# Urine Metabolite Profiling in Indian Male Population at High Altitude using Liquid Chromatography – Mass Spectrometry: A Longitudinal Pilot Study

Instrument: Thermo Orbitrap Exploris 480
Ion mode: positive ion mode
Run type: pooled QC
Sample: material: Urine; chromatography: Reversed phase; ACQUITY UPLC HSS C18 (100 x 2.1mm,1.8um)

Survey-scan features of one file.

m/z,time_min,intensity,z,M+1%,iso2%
183.0652,4.85,3.5e6,-,-,-
167.0815,4.85,3.1e6,-,-,-
179.0703,4.85,3.1e6,-,-,-
167.1543,4.85,2.6e6,-,-,-
640.2059,4.85,2.6e6,-,-,-
352.1497,4.85,2.5e6,-,-,-
453.1620,4.87,7.8e6,-,-,-
390.1398,4.87,6.7e6,-,-,-
184.0605,4.87,6.2e6,-,-,-
390.1946,4.87,5.9e6,1,16,-
816.8587,4.87,4.3e6,2,69,-
283.1290,4.87,3.6e6,-,-,-
231.1340,4.87,3.6e6,-,-,-
323.1215,4.87,3.5e6,-,-,-
293.1496,4.87,3.4e6,-,-,-
372.1842,4.87,2.8e6,-,-,-
433.1456,4.87,2.5e6,-,-,-
304.1755,4.88,2.3e7,1,14,-
257.1497,4.88,1.3e7,-,-,-
275.1603,4.88,1.2e7,-,-,-
309.1422,4.88,1.1e7,-,-,-
328.1028,4.88,1.0e7,1,16,-
251.1392,4.88,8.4e6,-,-,-
295.1654,4.88,7.3e6,-,-,-
283.1752,4.88,6.9e6,-,-,-
300.2017,4.88,5.9e6,-,-,-
183.1016,4.88,4.6e6,-,-,-
294.1372,4.88,3.9e6,-,-,-
400.2193,4.88,3.5e6,-,-,-
141.0911,4.88,3.3e6,-,-,-
222.1714,4.88,3.1e6,-,-,-
201.1122,4.88,2.9e6,-,-,-
110.0600,4.88,2.6e6,-,-,-
346.2226,4.90,1.9e7,1,23,-
269.1497,4.90,1.6e7,1,20,-
368.1376,4.90,1.2e7,-,-,-
166.1227,4.90,6.5e6,-,-,-
270.1337,4.90,4.7e6,-,-,-
317.1232,4.90,3.7e6,-,-,-
144.0445,4.90,2.8e6,-,-,-
233.1285,4.91,2.1e7,1,11,-
295.0748,4.91,2.0e7,1,10,-
426.1445,4.91,1.3e7,-,-,-
166.0321,4.91,7.7e6,-,-,-
314.0838,4.91,6.6e6,-,-,-
225.0693,4.91,6.2e6,-,-,-
269.0592,4.91,6.0e6,-,-,-
358.1434,4.91,5.5e6,-,-,-
226.3704,4.91,4.1e6,-,-,-
140.0169,4.91,3.4e6,-,-,-
328.1757,4.91,3.0e6,-,-,-
209.1285,4.91,2.5e6,-,-,-
271.0748,4.93,1.9e7,1,11,-
314.1812,4.93,1.3e7,-,-,-
297.1546,4.93,9.2e6,-,-,-
351.0413,4.93,6.2e6,-,-,-
647.1453,4.93,6.2e6,-,-,-
319.1363,4.93,5.6e6,-,-,-
192.1054,4.93,4.9e6,-,-,-
179.1179,4.93,3.6e6,-,-,-
278.1422,4.93,3.5e6,-,-,-
253.0643,4.93,3.5e6,-,-,-
168.1132,4.93,2.6e6,-,-,-
328.1394,4.93,2.4e6,-,-,-
327.0503,4.95,1.9e7,-,-,-
266.1136,4.95,6.5e6,-,-,-
309.1081,4.95,4.4e6,-,-,-
312.1805,4.95,3.0e6,-,-,-
164.0199,4.95,2.9e6,-,-,-
397.1100,4.95,2.7e6,-,-,-
329.0459,4.95,2.5e6,-,-,-
395.1486,4.95,2.4e6,-,-,-
146.0601,4.96,2.2e7,1,13,-
480.1538,4.96,1.9e7,1,22,-
263.1028,4.96,1.2e7,-,-,-
441.1507,4.96,1.1e7,1,21,-
326.0872,4.96,1.0e7,-,-,-
170.0601,4.96,5.8e6,-,-,-
248.1416,4.96,5.6e6,-,-,-
245.0922,4.96,5.1e6,-,-,-
210.1125,4.96,4.8e6,-,-,-
311.0698,4.96,4.5e6,-,-,-
249.0870,4.96,4.4e6,-,-,-
340.1756,4.96,4.3e6,-,-,-
144.0808,4.96,3.8e6,-,-,-
196.0605,4.96,3.5e6,-,-,-
1159.2060,4.96,3.0e6,-,-,-
286.1387,4.96,2.5e6,-,-,-
192.0656,4.98,1.3e7,1,15,-
197.1285,4.98,1.2e7,-,-,-
490.1282,4.98,9.9e6,-,-,-
670.2163,4.98,9.5e6,1,35,-
236.0953,4.98,8.8e6,-,-,-
330.1185,4.98,7.7e6,-,-,-
217.1071,4.98,5.2e6,-,-,-
380.1918,4.98,5.0e6,-,-,-
420.1868,4.98,4.6e6,1,29,-
153.0911,4.98,4.4e6,-,-,-
315.1996,4.98,4.4e6,-,-,-
230.1024,4.98,3.6e6,-,-,-
